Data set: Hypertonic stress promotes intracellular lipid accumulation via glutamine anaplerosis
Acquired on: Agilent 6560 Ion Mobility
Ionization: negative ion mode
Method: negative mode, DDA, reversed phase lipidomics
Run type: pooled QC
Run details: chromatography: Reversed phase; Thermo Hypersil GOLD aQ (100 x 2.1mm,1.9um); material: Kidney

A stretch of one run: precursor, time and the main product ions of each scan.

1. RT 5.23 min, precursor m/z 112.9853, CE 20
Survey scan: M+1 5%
  109.147|999
  108.111|564

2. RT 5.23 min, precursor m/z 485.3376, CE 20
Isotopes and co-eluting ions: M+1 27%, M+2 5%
  485.337|92
  293.031|47
  288.358|21
  288.292|999
  196.038|86

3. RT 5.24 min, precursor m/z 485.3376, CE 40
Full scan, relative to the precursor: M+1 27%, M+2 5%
  291.300|48
  289.293|331
  288.341|44
  288.292|999
  266.981|94
  196.035|195
  152.995|525
  117.036|26
  116.996|766

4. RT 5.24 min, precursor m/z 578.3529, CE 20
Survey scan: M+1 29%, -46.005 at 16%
  533.345|410
  521.055|312
  503.012|314
  486.308|830
  457.025|476
  414.023|272
  410.082|370
  353.032|284
  338.983|553
  324.249|573
  306.239|343
  294.241|670
  278.244|612
  262.251|362
  244.044|365
  143.074|999
  121.064|320
  101.024|492

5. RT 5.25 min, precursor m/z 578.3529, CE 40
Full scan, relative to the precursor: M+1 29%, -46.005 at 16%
  464.974|327
  424.971|299
  389.974|502
  388.992|379
  385.000|223
  352.988|347
  346.999|310
  326.988|684
  293.246|317
  292.006|682
  288.985|285
  266.998|518
  261.218|454
  237.225|599
  232.978|880
  195.007|831
  160.998|455
  113.025|999

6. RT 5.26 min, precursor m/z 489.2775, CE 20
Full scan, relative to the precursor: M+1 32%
  489.276|174
  482.982|25
  470.976|65
  374.283|24
  358.799|55
  324.970|87
  305.011|27
  300.998|41
  296.982|22
  285.035|43
  283.110|999
  253.027|39
  229.142|87
  205.160|83
  187.015|53
  157.928|21
  157.052|157
  151.082|21

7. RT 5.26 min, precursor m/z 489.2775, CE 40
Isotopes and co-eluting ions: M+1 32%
  339.006|58
  283.113|999
  277.999|70
  267.077|202
  266.986|156
  223.017|191
  207.081|257
  146.988|95
  136.179|26
  127.005|76

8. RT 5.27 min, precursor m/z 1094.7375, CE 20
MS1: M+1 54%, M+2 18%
  1034.729|62
  950.976|86
  930.001|64
  902.048|65
  873.054|81
  850.141|73
  790.004|94
  668.951|55
  573.392|543
  572.381|76
  567.343|64
  566.763|113
  566.348|714
  520.280|62
  513.370|999
  507.326|208
  506.324|915
  288.289|145

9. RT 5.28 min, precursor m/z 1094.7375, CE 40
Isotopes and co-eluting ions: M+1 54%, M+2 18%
  1030.924|72
  915.031|71
  830.942|41
  767.038|60
  759.217|42
  751.529|66
  742.999|54
  688.990|154
  685.037|105
  659.651|100
  513.370|950
  507.325|450
  506.326|999
  332.846|124
  322.981|49
  288.294|268
  281.248|680
  242.080|211

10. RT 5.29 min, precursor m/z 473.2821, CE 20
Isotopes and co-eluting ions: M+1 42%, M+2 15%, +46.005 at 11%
  473.282|999
  458.259|149
  403.148|105
  392.982|111
  368.000|52
  366.938|15
  347.011|89
  308.996|61
  286.023|26
  267.115|92
  239.224|36
  234.158|28
  214.010|106
  190.986|14
  181.085|35
  166.980|21
  118.046|33
  102.993|13

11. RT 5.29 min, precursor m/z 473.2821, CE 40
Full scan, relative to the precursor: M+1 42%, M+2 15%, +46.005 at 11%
  473.281|999
  457.263|123
  330.211|231
  273.196|15
  267.998|23
  267.742|12
  267.113|544
  257.973|34
  237.806|13
  230.983|54
  205.161|192
  197.781|15
  195.995|246
  183.866|51
  180.988|205
  174.990|51
  113.059|165
  106.146|12

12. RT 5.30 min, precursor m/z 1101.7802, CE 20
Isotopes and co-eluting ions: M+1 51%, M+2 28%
  989.977|186
  805.023|308
  695.117|102
  622.378|168
  622.101|236
  617.210|82
  574.395|105
  573.391|711
  567.335|164
  557.346|104
  553.033|79
  532.342|224
  514.791|72
  513.373|999
  506.326|190
  459.012|150
  396.935|268
  168.992|206

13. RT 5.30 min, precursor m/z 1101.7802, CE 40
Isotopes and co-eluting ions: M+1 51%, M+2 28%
  720.092|97
  710.919|90
  699.509|135
  692.021|143
  655.514|219
  515.366|118
  514.340|180
  513.368|999
  480.035|126
  452.272|98
  359.038|176
  343.002|100
  288.291|550
  262.985|151
  242.078|130
  224.075|208
  203.013|172
  153.052|103

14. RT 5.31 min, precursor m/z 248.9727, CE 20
  248.972|999
  246.948|8
  238.004|17
  233.930|10
  209.127|12
  200.035|8
  199.997|164
  188.999|239
  149.160|16
  103.881|15
  102.982|7

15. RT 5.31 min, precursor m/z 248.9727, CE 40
  236.993|372
  231.104|428
  202.815|642
  116.134|459
  109.959|356
  100.127|999

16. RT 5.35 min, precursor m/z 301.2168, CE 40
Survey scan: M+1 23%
  287.061|203
  274.329|160
  271.704|222
  258.128|143
  250.941|133
  247.932|155
  226.942|133
  216.266|244
  189.175|168
  164.996|999

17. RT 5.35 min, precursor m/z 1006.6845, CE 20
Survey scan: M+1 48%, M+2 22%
  1006.688|108
  997.510|90
  862.987|73
  719.031|50
  709.013|85
  690.063|50
  612.149|70
  552.461|53
  506.049|64
  486.344|178
  485.333|999
  479.291|68
  478.292|997
  430.015|52
  424.285|48
  288.285|108
  281.251|64
  196.035|112

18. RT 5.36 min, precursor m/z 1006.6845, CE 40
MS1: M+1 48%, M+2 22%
  947.269|60
  698.986|74
  658.013|99
  652.997|74
  599.499|75
  513.358|81
  485.336|376
  479.297|88
  478.294|999
  389.046|59
  307.263|94
  289.296|123
  288.292|755
  281.247|981
  281.219|198
  214.049|63
  196.034|83
  168.987|71

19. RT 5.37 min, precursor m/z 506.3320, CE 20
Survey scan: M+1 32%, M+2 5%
  424.769|308
  421.038|33
  400.749|61
  348.690|52
  333.970|430
  330.980|609
  325.861|23
  310.976|999
  298.315|42
  297.037|52
  281.249|818
  270.074|58
  270.019|997
  163.072|23
  162.997|310
  117.959|28

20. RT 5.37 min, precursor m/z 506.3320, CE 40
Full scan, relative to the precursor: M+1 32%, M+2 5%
  495.329|28
  474.270|179
  470.051|35
  446.472|56
  436.276|24
  415.718|31
  378.665|39
  341.367|21
  341.337|103
  305.066|36
  305.033|50
  304.999|651
  302.920|28
  295.002|446
  281.250|999
  262.996|235
  239.148|36
  206.992|263

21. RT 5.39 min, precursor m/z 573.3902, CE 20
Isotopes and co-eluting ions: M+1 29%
  514.373|31
  513.368|999
  442.295|20
  424.003|26
  410.051|35
  288.348|30
  288.292|607
  225.074|69
  224.066|142
  207.019|31

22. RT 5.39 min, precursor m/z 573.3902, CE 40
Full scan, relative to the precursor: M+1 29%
  376.973|28
  341.008|32
  298.988|29
  292.678|22
  289.296|126
  288.293|999
  224.072|182
  152.996|126

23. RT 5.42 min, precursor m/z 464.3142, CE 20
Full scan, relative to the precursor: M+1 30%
  464.309|291
  430.760|49
  418.194|555
  404.023|426
  384.955|441
  367.711|49
  344.979|687
  337.084|66
  337.012|999
  336.974|115
  335.986|45
  335.788|71
  334.973|367
  282.252|190
  216.138|393
  191.245|62
  170.821|62
  152.857|57

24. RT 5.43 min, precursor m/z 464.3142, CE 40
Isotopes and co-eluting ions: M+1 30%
  462.443|123
  457.319|92
  395.726|110
  392.786|97
  383.695|79
  341.707|55
  339.994|61
  327.894|879
  323.824|61
  290.987|887
  276.991|692
  259.052|91
  253.001|141
  243.295|55
  240.988|999
  229.037|92
  229.008|666
  199.133|439

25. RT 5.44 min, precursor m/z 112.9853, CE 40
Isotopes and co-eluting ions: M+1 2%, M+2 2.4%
  110.758|153
  101.516|999

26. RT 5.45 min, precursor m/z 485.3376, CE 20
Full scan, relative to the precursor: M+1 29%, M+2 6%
  485.334|81
  288.291|999
  196.035|121

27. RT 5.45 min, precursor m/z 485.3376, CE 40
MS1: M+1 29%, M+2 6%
  353.305|118
  330.092|38
  289.298|290
  288.295|999
  140.013|627

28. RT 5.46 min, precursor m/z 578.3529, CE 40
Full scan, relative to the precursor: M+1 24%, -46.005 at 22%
  566.109|56
  453.182|70
  436.277|302
  377.063|54
  337.984|92
  337.741|64
  333.990|353
  306.732|72
  302.981|529
  294.248|999
  280.092|503
  278.253|712
  266.254|604
  261.925|68
  240.989|55
  228.863|44
  182.093|42
  101.024|839

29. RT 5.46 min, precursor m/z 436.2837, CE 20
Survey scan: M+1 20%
  436.279|999
  425.334|71
  391.691|40
  375.836|15
  375.267|26
  375.228|347
  332.971|219
  316.036|150
  313.368|34
  307.841|55
  293.002|119
  239.235|223
  220.035|18
  197.037|314
  196.034|723
  140.012|317

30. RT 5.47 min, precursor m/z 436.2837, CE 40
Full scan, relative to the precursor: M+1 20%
  400.450|27
  371.843|21
  338.182|30
  284.077|21
  274.174|26
  274.143|247
  251.117|21
  239.299|36
  239.239|999
  239.213|120
  221.995|286
  140.010|969

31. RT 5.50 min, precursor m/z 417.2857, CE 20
  417.287|999
  394.331|43
  377.306|49
  377.003|281
  325.321|53
  306.979|99
  297.019|109
  272.967|307
  271.035|210
  267.008|185
  257.153|31
  234.105|41
  217.120|45
  216.011|122
  212.986|115
  113.020|127
  112.985|323
  111.007|518

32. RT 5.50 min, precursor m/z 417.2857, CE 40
  415.732|54
  413.828|45
  392.916|41
  380.983|68
  348.426|43
  328.785|50
  314.109|41
  312.289|42
  307.103|50
  302.370|63
  301.337|59
  296.702|999
  282.906|36
  259.058|41
  252.149|132
  217.787|36
  210.149|41
  105.057|38

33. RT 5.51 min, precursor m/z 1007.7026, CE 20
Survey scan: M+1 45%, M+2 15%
  871.664|41
  800.014|21
  798.014|31
  694.177|26
  527.354|26
  526.417|22
  526.349|423
  467.332|117
  467.272|30
  466.329|999
  466.233|20
  436.276|24
  112.980|27

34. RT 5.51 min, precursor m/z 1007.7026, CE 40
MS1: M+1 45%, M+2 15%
  562.988|47
  528.297|26
  466.329|999
  466.258|43
  464.298|30
  407.264|33
  377.239|27
  375.226|20
  344.219|25

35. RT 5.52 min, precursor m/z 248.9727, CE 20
  248.969|999
  243.095|9
  236.142|15
  222.901|18
  215.908|13
  186.079|57
  181.015|13
  180.988|226
  160.986|176
  155.196|13
  128.923|21
  124.955|46
  119.943|95

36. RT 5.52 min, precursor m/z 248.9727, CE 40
  245.284|122
  240.974|85
  230.091|64
  223.778|74
  190.890|68
  186.048|904
  180.954|38
  163.086|91
  163.054|996
  141.890|91
  138.996|999
  118.891|40
  109.086|134

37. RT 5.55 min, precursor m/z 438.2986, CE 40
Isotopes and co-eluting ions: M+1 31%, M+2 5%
  377.245|141
  361.088|33
  336.298|688
  336.247|38
  316.737|27
  269.131|100
  214.893|27
  208.223|34
  203.013|872
  194.021|999
  173.160|28
  164.989|91
  158.042|400
  147.004|869
  141.038|54
  114.958|70
  110.925|39

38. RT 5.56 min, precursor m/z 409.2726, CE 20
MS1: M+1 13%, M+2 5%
  409.274|999
  377.902|18
  377.239|13
  365.344|111
  346.092|26
  325.792|48
  311.264|18
  264.996|118
  207.140|67
  152.993|187
  148.988|79
  147.954|13
  111.029|17
  110.982|650

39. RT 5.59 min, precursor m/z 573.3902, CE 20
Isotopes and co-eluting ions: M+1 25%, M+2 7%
  514.373|28
  514.019|21
  513.475|23
  513.372|551
  430.017|30
  339.256|44
  321.020|29
  289.295|175
  288.345|20
  288.292|999
  287.285|51
  275.006|64
  225.071|53
  152.991|103

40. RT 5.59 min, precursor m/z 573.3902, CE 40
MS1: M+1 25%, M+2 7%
  466.325|48
  456.864|100
  291.834|32
  289.298|122
  288.292|999
  269.006|71
  224.069|32
  222.995|96
  168.045|32
  160.054|36
  152.993|28
  112.981|61

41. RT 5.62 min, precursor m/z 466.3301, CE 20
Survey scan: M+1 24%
  466.325|999
  406.000|114
  324.826|37
  269.239|178
  196.039|742

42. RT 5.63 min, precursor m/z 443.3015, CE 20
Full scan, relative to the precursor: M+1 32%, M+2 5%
  443.303|999
  423.681|22
  414.245|19
  388.080|17
  380.820|24
  377.002|58
  311.083|38
  303.204|26
  295.929|17
  289.949|24
  288.986|108
  268.174|14
  261.043|33
  248.885|34
  214.990|47
  134.836|24
  113.022|330
  100.005|24

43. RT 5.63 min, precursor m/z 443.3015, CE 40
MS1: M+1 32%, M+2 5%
  385.707|74
  365.342|39
  365.303|368
  317.031|36
  316.981|819
  228.871|28
  223.000|186
  220.226|136
  217.777|31
  207.256|30
  207.025|30
  201.995|999
  197.171|70
  191.996|99
  188.066|70
  161.089|74
  124.024|35
  121.869|30

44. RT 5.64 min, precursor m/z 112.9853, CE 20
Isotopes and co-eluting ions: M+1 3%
  105.292|999
  100.435|673

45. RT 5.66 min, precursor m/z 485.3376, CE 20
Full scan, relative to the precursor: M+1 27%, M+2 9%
  485.344|31
  390.998|64
  387.008|159
  384.972|44
  363.999|47
  310.991|143
  290.832|26
  289.293|85
  288.700|21
  288.293|999
  256.987|56
  250.994|160
  248.981|48
  205.005|94
  124.082|24
  115.062|32

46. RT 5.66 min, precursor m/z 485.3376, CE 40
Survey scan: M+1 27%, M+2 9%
  467.361|39
  440.892|30
  388.046|34
  386.965|33
  352.978|230
  330.996|373
  291.722|34
  288.294|999
  270.017|495
  243.930|46
  233.000|102
  219.005|173
  196.040|238
  188.993|204
  166.028|251
  152.990|385
  130.090|32
  110.028|31

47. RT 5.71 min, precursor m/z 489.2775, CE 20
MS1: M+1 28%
  489.271|53
  408.970|64
  324.964|67
  283.224|20
  283.113|999
  251.978|64
  251.049|25
  249.991|115
  249.009|135
  211.087|64
  168.030|30

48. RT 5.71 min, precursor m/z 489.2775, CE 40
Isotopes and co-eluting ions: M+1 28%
  317.084|23
  284.107|101
  284.030|36
  283.743|21
  283.109|999
  268.077|21
  267.201|29
  267.113|158
  236.999|39
  226.034|38
  209.002|36
  182.003|87

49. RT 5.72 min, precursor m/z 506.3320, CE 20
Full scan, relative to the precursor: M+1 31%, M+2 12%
  439.303|287
  438.295|930
  426.969|272
  386.312|573
  377.239|712
  377.204|607
  341.979|462
  321.988|951
  308.265|778
  297.015|535
  281.247|999
  251.016|308
  249.001|492
  241.066|643
  202.994|609
  202.020|635
  142.014|516
  141.014|707

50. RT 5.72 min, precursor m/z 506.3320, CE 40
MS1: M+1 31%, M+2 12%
  447.214|115
  438.297|371
  407.011|387
  377.246|994
  306.012|206
  302.985|542
  302.920|103
  298.988|401
  297.019|506
  282.987|408
  280.991|160
  272.995|493
  268.978|599
  253.014|533
  219.026|999
  212.920|362
  210.119|188
  127.086|99

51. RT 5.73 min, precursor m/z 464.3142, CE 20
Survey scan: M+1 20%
  464.314|999
  447.387|17
  403.392|8
  330.995|112
  320.991|73
  300.993|54
  294.978|74
  281.003|72
  269.990|117
  269.018|37
  266.985|38
  260.885|9
  248.074|14
  201.012|44
  155.024|74
  145.897|32
  140.013|203
  135.078|66

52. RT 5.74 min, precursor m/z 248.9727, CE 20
  248.971|999
  232.260|316
  226.773|8
  207.060|41
  186.240|8
  166.127|25
  142.055|99
  136.163|19
  122.993|31
  117.014|367

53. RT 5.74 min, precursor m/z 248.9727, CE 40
  248.973|168
  245.077|167
  243.814|40
  210.214|111
  161.129|64
  144.879|40
  116.995|999
  112.106|71

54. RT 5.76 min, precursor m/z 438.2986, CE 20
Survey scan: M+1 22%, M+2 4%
  438.297|999
  377.245|345
  369.300|42
  332.992|53
  315.028|80
  140.010|290

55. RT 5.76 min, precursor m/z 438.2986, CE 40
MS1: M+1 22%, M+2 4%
  377.242|999
  140.135|57
  140.008|561
  134.986|602

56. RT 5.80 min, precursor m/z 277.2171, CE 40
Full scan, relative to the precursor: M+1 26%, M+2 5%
  240.171|39
  233.196|77
  225.755|69
  157.880|138
  117.017|101
  116.995|999

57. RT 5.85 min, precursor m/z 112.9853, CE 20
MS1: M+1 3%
  109.620|999
  106.458|599

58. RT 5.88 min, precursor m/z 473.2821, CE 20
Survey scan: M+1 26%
  473.282|999
  414.976|175
  340.005|87
  334.008|101
  328.983|156
  328.965|239
  328.697|28
  316.785|27
  304.979|199
  268.114|65
  267.111|147
  267.025|28
  263.063|175
  256.990|78
  229.201|55
  212.163|29
  160.983|115
  157.164|61

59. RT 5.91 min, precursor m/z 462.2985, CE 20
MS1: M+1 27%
  462.300|999
  401.255|34
  322.994|23
  320.087|25
  265.255|121
  242.937|12
  196.036|369
  181.008|221
  140.012|265

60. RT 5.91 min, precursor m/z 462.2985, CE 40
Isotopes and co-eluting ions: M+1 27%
  445.958|105
  338.962|22
  158.822|42
  152.994|676
  140.010|327
  139.071|87
  114.996|773
  104.972|999

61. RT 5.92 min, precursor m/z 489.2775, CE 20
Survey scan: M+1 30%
  403.083|87
  345.007|28
  295.266|25
  283.110|999
  281.248|56
  259.003|77
  227.026|28
  217.040|62

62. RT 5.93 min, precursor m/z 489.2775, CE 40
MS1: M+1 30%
  321.015|28
  290.985|50
  284.107|103
  283.110|999
  267.083|225

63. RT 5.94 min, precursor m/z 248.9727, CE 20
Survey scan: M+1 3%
  234.017|735
  225.829|126
  212.869|119
  189.121|474
  183.197|451
  163.050|403
  133.166|237
  126.972|194
  126.958|999
  119.015|167
  106.975|261

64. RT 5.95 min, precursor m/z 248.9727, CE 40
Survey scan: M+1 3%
  243.360|684
  238.122|314
  216.501|367
  206.416|841
  202.345|315
  195.414|572
  193.739|372
  169.553|367
  162.092|995
  155.010|528
  135.705|999
  121.562|263
  117.643|628
  109.579|262

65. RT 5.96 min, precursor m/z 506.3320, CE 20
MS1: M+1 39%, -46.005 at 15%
  438.289|434
  389.478|231
  382.988|190
  366.985|240
  354.016|999
  342.990|661
  341.984|201
  335.010|470
  310.988|187
  309.989|702
  250.995|720
  225.012|370
  223.900|919
  164.996|749
  147.028|428
  137.092|393
  131.046|838
  101.021|322

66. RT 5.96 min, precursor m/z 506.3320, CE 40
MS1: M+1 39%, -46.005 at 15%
  457.195|375
  417.514|383
  389.334|135
  387.000|129
  374.981|321
  350.992|311
  338.234|844
  319.254|240
  311.006|147
  296.334|420
  291.988|999
  233.001|582
  190.996|341
  167.984|922
  154.993|445
  146.000|469
  145.005|743
  111.049|499

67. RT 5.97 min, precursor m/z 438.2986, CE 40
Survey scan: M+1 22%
  430.524|49
  385.843|65
  357.102|70
  334.751|60
  312.976|999
  289.987|671
  286.814|35
  274.266|35
  270.856|35
  241.921|35
  236.778|35
  235.261|50
  202.994|764
  190.105|343
  160.997|715
  146.962|40
  143.027|35
  128.080|30

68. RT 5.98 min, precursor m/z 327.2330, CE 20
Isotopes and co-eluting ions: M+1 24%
  294.782|382
  199.152|517
  163.073|999
  135.123|578

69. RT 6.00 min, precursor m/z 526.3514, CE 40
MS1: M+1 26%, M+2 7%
  466.948|76
  466.334|796
  410.496|31
  399.983|435
  395.257|630
  384.396|187
  377.247|999
  358.990|281
  356.970|145
  353.245|309
  328.977|639
  314.976|278
  296.987|125
  281.002|446
  276.984|253
  227.006|400
  168.038|31

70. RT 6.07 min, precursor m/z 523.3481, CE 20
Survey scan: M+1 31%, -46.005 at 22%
  479.255|459
  477.339|289
  437.271|399
  350.985|409
  339.008|435
  331.009|301
  319.021|366
  313.982|268
  303.989|415
  292.022|661
  288.986|418
  223.992|449
  169.084|197
  152.995|999
  143.000|541
  113.058|299
  113.025|487
  104.950|288

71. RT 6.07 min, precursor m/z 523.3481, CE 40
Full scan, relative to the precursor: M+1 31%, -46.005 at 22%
  497.980|632
  471.051|87
  384.122|865
  368.980|433
  358.990|276
  327.010|138
  292.983|176
  285.268|445
  284.994|487
  271.011|80
  270.995|232
  246.999|365
  236.987|401
  220.061|324
  213.061|505
  199.001|817
  152.995|999
  101.024|575

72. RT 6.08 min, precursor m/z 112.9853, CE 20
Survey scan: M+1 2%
  107.042|999

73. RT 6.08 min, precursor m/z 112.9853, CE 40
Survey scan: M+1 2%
  110.389|999

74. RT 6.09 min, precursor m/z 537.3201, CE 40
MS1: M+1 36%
  523.578|62
  485.513|26
  473.688|26
  454.100|26
  342.995|266
  319.329|24
  309.992|41
  309.281|960
  292.989|211
  281.996|191
  279.321|32
  245.020|272
  216.005|172
  165.019|243
  152.995|999
  136.050|220
  132.153|30
  111.044|284
